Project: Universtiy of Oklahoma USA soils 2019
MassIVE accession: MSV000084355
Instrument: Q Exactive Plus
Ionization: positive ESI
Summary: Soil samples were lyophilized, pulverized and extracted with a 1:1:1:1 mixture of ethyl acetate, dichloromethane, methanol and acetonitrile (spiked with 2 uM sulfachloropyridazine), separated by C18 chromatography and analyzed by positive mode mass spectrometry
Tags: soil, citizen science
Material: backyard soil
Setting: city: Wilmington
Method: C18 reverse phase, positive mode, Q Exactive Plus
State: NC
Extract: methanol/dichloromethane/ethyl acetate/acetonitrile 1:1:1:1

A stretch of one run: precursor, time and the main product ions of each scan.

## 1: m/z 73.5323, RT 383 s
s, 30-100%: 56.0502
m, 10-30%: 57.0342 / 60.0697 / 62.5097

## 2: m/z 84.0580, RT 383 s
s, 30-100%: 56.0502 / 84.0560

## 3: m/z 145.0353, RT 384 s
s, 30-100%: 122.0193
m, 10-30%: 62.9297 / 97.0079 / 121.9662 / 145.0351
w, 0-10%: 60.9872 / 78.9975 / 84.9601 / 103.9560 / 104.0092 / 120.0237 / 140.0294

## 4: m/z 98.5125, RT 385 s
s, 30-100%: 56.9655
w, 0-10%: 55.0548 / 57.0454 / 70.0655 / 71.0499 / 81.0701

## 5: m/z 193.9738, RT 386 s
s, 30-100%: 135.0440
m, 10-30%: 58.0658 / 107.0493
w, 0-10%: 56.9655 / 152.9467 / 170.9585 / 176.0708

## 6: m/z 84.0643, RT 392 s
s, 30-100%: 56.0502
w, 0-10%: 82.0659

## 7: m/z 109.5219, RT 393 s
s, 30-100%: 87.0044
m, 10-30%: 77.9992 / 96.0095
w, 0-10%: 67.0548 / 69.0454 / 72.9376 / 86.0067 / 90.9480 / 98.0139

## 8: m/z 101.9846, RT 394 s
s, 30-100%: 56.9655 / 79.0183
m, 10-30%: 88.0235
w, 0-10%: 70.0131

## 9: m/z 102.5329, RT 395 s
s, 30-100%: 56.9655 / 79.0184
m, 10-30%: 70.0131 / 88.0235
w, 0-10%: 70.9879 / 79.9536

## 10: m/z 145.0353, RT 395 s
s, 30-100%: 122.0193
m, 10-30%: 62.9297 / 97.0079 / 121.9663 / 145.0352
w, 0-10%: 60.9872 / 78.9976 / 80.9931 / 84.9603 / 103.9560 / 104.0089 / 120.0238 / 140.0296

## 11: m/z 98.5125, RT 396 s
s, 30-100%: 56.9655
w, 0-10%: 56.0503 / 57.0454 / 81.0451 / 81.0705

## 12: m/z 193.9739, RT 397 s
s, 30-100%: 135.0440
m, 10-30%: 58.0658 / 107.0493
w, 0-10%: 152.9466 / 170.9572 / 176.0704

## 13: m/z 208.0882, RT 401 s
s, 30-100%: 84.9601
m, 10-30%: 102.9705 / 125.9862 / 143.9967
w, 0-10%: 56.9654 / 91.0547 / 120.9809 / 162.0074 / 167.0127 / 174.9851 / 176.0669 / 184.9687

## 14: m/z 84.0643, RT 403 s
s, 30-100%: 56.0502

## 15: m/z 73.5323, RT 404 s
s, 30-100%: 56.0502 / 57.0342
m, 10-30%: 50.1286 / 50.2065 / 50.7821 / 53.7504 / 57.5181 / 71.3528

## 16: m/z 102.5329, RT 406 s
s, 30-100%: 56.9655 / 79.0184
m, 10-30%: 88.0235
w, 0-10%: 70.0131 / 70.9846 / 70.9880 / 91.0280

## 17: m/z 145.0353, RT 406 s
s, 30-100%: 121.9662 / 122.0193
m, 10-30%: 62.9297 / 97.0079 / 145.0351
w, 0-10%: 60.9872 / 78.9975 / 84.9602 / 86.0604 / 103.9560 / 104.0089 / 120.0238 / 138.9718 / 140.0299

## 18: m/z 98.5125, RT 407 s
s, 30-100%: 56.9655
w, 0-10%: 57.0454 / 70.0658 / 71.0498 / 82.1183

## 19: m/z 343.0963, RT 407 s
s, 30-100%: 56.9655 / 149.0484 / 197.0118 / 253.0743 / 279.0535 / 297.0638
m, 10-30%: 105.0339 / 129.0222 / 131.0379 / 147.0327 / 235.0633 / 271.0847 / 276.0901 / 302.0694 / 320.0802
w, 0-10%: 163.0753 / 167.0592 / 179.0013 / 181.0170 / 261.0433 / 294.1003 / 315.0744

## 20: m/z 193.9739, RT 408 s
s, 30-100%: 135.0440
m, 10-30%: 58.0658 / 107.0494
w, 0-10%: 56.9655 / 152.9469 / 170.9575 / 176.0706

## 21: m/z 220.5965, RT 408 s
s, 30-100%: 56.9655 / 57.0706 / 90.9770
m, 10-30%: 149.0484 / 197.0121
w, 0-10%: 58.0738 / 71.0031 / 121.0046 / 129.0223 / 130.0100 / 131.0377 / 139.0145 / 144.0207 / 147.0326 / 153.0255 / 167.0588 / 172.0648 / 174.9850 / 179.0014 / 198.0002 / 202.0175 / 215.0228

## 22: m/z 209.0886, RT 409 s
s, 30-100%: 84.9601
m, 10-30%: 56.9655 / 85.9635 / 102.9706 / 125.9863 / 143.9969 / 145.0004
w, 0-10%: 55.0550 / 57.0706 / 80.0214 / 83.0861 / 87.9211 / 126.9898 / 167.0127 / 176.9616 / 177.1049

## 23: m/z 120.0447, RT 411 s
s, 30-100%: 102.0915
w, 0-10%: 74.0608

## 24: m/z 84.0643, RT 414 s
s, 30-100%: 56.0502
w, 0-10%: 67.0551

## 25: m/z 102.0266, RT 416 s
s, 30-100%: 56.9655 / 79.0183
m, 10-30%: 70.0130 / 88.0235

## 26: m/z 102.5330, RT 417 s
s, 30-100%: 56.9655 / 79.0183
m, 10-30%: 70.0131 / 88.0235
w, 0-10%: 62.0542 / 70.9875

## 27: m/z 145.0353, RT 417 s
s, 30-100%: 121.9662 / 122.0193
m, 10-30%: 62.9297 / 97.0080 / 145.0353
w, 0-10%: 60.9871 / 78.9975 / 81.9016 / 84.9601 / 103.9557 / 104.0088 / 113.9772 / 120.0238 / 140.0300

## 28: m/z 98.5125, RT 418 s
s, 30-100%: 56.9655
w, 0-10%: 56.0501 / 57.0454 / 70.0657

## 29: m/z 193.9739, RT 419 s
s, 30-100%: 135.0440
m, 10-30%: 58.0658 / 107.0493
w, 0-10%: 71.0032 / 152.9470 / 176.0697

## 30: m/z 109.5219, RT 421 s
s, 30-100%: 87.0044
m, 10-30%: 77.9991 / 96.0095
w, 0-10%: 67.0548 / 69.0453 / 72.9374 / 74.9979 / 86.0068 / 90.9479 / 93.0451 / 98.0138

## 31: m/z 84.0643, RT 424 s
s, 30-100%: 56.0502

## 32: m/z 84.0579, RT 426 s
s, 30-100%: 56.0502 / 84.0560
w, 0-10%: 60.0181 / 66.0909

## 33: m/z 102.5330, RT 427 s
s, 30-100%: 56.9655
m, 10-30%: 70.0132 / 79.0183 / 88.0236

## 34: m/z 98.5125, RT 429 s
s, 30-100%: 56.9655
w, 0-10%: 57.0454 / 70.0658

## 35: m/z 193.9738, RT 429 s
s, 30-100%: 135.0440
m, 10-30%: 58.0658 / 107.0494
w, 0-10%: 71.0007 / 71.0044 / 130.0171 / 152.9467 / 170.9577 / 176.0706

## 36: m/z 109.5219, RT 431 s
s, 30-100%: 87.0044
m, 10-30%: 77.9992 / 96.0096
w, 0-10%: 67.0549 / 69.0452 / 72.9376 / 86.0067 / 90.9481 / 93.0451 / 98.0140

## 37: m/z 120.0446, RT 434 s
s, 30-100%: 102.0916
w, 0-10%: 85.9018

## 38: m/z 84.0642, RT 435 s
s, 30-100%: 56.0502

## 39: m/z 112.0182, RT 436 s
s, 30-100%: 77.0135 / 89.0023 / 98.0075
m, 10-30%: 56.9655 / 112.0182
w, 0-10%: 61.0404 / 68.0083 / 86.0187 / 88.0050 / 91.0229

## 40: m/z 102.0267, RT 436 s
s, 30-100%: 56.9655 / 79.0183
m, 10-30%: 70.0131 / 88.0235
w, 0-10%: 97.9917

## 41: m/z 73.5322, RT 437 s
s, 30-100%: 56.0503 / 70.1563
m, 10-30%: 56.0582 / 57.0342 / 58.6655

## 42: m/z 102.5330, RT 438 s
s, 30-100%: 56.9655 / 79.0184
m, 10-30%: 70.0132 / 88.0236
w, 0-10%: 59.0042 / 68.0437

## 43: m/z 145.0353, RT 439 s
s, 30-100%: 62.9297 / 121.9662 / 122.0193
m, 10-30%: 103.9557 / 145.0349
w, 0-10%: 78.9974 / 80.9405 / 84.9603 / 97.0077 / 104.0087 / 140.0301

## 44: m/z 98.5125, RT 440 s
s, 30-100%: 56.9655
m, 10-30%: 57.0454
w, 0-10%: 51.0242 / 56.0501 / 60.8976

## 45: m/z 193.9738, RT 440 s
s, 30-100%: 135.0440
m, 10-30%: 58.0658 / 107.0494
w, 0-10%: 149.0591 / 152.9474 / 170.9578 / 176.0704

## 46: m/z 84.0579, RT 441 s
s, 30-100%: 56.0502 / 84.0559
w, 0-10%: 80.9032

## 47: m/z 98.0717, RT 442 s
s, 30-100%: 56.9655 / 98.0716
w, 0-10%: 50.9521 / 57.0454 / 66.8936 / 70.0657 / 71.0696

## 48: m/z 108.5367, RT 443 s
s, 30-100%: 67.0548 / 86.0069
w, 0-10%: 69.9822

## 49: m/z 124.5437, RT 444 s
s, 30-100%: 83.0608 / 107.0605
m, 10-30%: 84.0447 / 84.0560

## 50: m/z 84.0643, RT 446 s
s, 30-100%: 56.0501

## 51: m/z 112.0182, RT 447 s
s, 30-100%: 89.0023 / 98.0076
m, 10-30%: 56.9655 / 77.0132 / 112.0183
w, 0-10%: 86.0182 / 88.0809 / 95.0243 / 100.0111 / 100.0290

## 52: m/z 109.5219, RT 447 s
s, 30-100%: 87.0044
m, 10-30%: 77.9992 / 96.0096
w, 0-10%: 67.0548 / 68.0499 / 68.9940 / 69.0453 / 72.9377 / 86.0068 / 90.9481 / 93.0451 / 95.0122 / 98.0140

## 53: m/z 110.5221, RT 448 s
s, 30-100%: 87.0044 / 88.0046
m, 10-30%: 77.9992 / 96.0096 / 97.0098
w, 0-10%: 55.9349 / 56.9655 / 60.0450 / 69.0453 / 70.0657 / 72.9376 / 79.0184 / 83.0611 / 88.0233 / 90.9481 / 93.0450 / 99.0137 / 108.9584

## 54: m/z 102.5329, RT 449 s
s, 30-100%: 56.9655 / 79.0183
m, 10-30%: 70.0131 / 88.0235
w, 0-10%: 53.0754 / 97.9915

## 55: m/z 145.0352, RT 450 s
s, 30-100%: 62.9297 / 121.9661 / 122.0193
m, 10-30%: 103.9558 / 145.0352
w, 0-10%: 78.9977 / 84.9600 / 97.0080 / 126.1015

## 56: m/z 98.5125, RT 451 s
s, 30-100%: 56.9655
m, 10-30%: 57.0454
w, 0-10%: 56.0502 / 70.0657

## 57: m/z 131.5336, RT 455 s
s, 30-100%: 86.0968
m, 10-30%: 122.0192
w, 0-10%: 69.0705 / 99.0035

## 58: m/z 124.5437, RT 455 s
s, 30-100%: 83.0608
m, 10-30%: 84.0450 / 84.0560 / 107.0605

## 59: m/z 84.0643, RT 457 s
s, 30-100%: 56.0502

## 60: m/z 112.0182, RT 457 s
s, 30-100%: 89.0023 / 98.0076
m, 10-30%: 112.0183
w, 0-10%: 56.9656 / 70.0655 / 77.0133 / 84.0810 / 88.0047 / 100.0113 / 101.0115

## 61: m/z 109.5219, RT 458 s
s, 30-100%: 87.0044
m, 10-30%: 77.9992 / 96.0096
w, 0-10%: 67.0548 / 69.0453 / 72.9377 / 74.9980 / 82.0656 / 83.0609 / 86.0066 / 90.9481 / 98.0137

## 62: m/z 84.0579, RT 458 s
s, 30-100%: 56.0501 / 84.0559
w, 0-10%: 56.0234

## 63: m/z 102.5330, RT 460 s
s, 30-100%: 56.9655 / 79.0183
m, 10-30%: 88.0234
w, 0-10%: 70.0113
